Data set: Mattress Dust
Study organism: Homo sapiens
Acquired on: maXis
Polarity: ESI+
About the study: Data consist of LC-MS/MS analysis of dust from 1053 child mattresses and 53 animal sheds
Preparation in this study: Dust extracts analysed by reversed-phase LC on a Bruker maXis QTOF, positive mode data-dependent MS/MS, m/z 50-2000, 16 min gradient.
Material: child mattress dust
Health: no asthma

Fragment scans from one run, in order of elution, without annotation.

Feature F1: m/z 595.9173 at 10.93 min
{"mz": [117.0899, 133.0857, 144.0760, 177.1102, 221.1340, 377.2094, 421.2411, 569.3038], "I": [22, 100, 55, 57, 29, 34, 21, 21]}

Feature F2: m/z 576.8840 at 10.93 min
{"mz": [133.0878, 144.0752, 166.0906, 177.1111, 333.1867, 375.1942, 377.2097, 378.2098, 421.2434, 569.3094, 576.8837], "I": [4, 13, 7, 7, 7, 4, 7, 4, 6, 5, 100]}

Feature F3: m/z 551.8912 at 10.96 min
{"mz": [124.0799, 133.0866, 144.0776, 177.1105, 333.1839, 377.2092, 425.3630, 469.3497, 485.3381], "I": [43, 74, 75, 100, 41, 51, 47, 41, 50]}

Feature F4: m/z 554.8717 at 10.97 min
{"mz": [133.0835, 166.0922, 177.1099, 188.1007, 377.2125, 513.3627, 554.8702], "I": [9, 8, 15, 9, 9, 7, 100]}

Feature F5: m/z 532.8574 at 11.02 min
{"mz": [133.0853, 144.0751, 177.1102, 532.8575], "I": [11, 13, 10, 100]}

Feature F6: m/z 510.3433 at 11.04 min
{"mz": [133.0869, 144.0768, 177.1110, 377.2077, 421.2383, 481.2719, 508.5818, 510.3416], "I": [6, 6, 5, 8, 6, 6, 5, 100]}

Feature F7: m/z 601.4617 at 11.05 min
{"mz": [600.4459, 601.4611], "I": [5, 100]}

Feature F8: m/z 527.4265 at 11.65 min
{"mz": [525.4120, 527.4253], "I": [11, 100]}
